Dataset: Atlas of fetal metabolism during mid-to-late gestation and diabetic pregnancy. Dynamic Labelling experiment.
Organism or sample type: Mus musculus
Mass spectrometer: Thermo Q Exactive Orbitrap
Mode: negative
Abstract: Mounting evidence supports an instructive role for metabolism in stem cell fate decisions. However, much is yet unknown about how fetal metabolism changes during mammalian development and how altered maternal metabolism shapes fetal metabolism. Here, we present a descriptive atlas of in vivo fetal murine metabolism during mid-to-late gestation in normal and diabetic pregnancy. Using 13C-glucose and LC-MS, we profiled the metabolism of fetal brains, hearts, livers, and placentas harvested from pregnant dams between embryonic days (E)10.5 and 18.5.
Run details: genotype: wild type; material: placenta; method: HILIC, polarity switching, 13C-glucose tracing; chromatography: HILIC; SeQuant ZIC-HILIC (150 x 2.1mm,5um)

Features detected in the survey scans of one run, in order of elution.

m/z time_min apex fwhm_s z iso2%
125.8987 0.32 9.9e3 57 - -
820.7150 0.37 1.5e4 53 - -
229.9179 0.37 1.3e4 46 - -
461.1583 0.37 1.1e4 73 - -
295.8896 0.43 3.7e4 60 - -
767.7325 0.43 1.6e4 46 - -
208.0414 0.43 9.4e3 66 - -
189.9252 0.48 3.3e4 53 - -
140.9322 0.48 1.5e4 57 - -
162.9656 0.48 1.4e4 26 - -
122.9708 0.48 1.4e4 17 - -
588.7918 0.48 9.5e3 13 - -
113.0229 0.48 8.5e3 53 - -
100.9877 0.48 8.5e3 63 - -
354.8577 0.54 4.0e4 53 - -
394.8499 0.54 2.9e4 60 - -
670.7528 0.54 1.6e4 50 - -
297.8866 0.54 1.4e4 50 - -
92.0240 0.54 1.0e4 43 - -
126.9334 0.54 1.0e4 20 - -
926.6794 0.54 9.8e3 37 - -
335.8825 0.59 2.1e4 50 - -
329.9761 0.59 1.0e4 46 - -
136.9470 0.59 8.6e3 66 - -
118.8982 0.59 7.8e3 17 - -
712.7428 0.59 7.6e3 33 - -
180.9248 0.65 1.3e5 56 - -
392.8534 0.65 9.4e4 56 - -
288.8866 0.65 4.4e4 53 - -
498.8171 0.65 3.8e4 53 - -
401.8537 0.65 2.6e4 53 - -
604.7814 0.65 1.5e4 53 - -
816.7074 0.65 1.4e4 46 - -
94.9762 0.65 9.3e3 53 - -
179.0549 0.65 9.2e3 66 - -
155.0335 0.65 8.9e3 46 - -
286.8895 0.70 1.4e5 56 - -
352.8607 0.70 1.1e5 56 - -
248.8940 0.70 7.3e4 56 - -
182.9219 0.70 4.5e4 56 - -
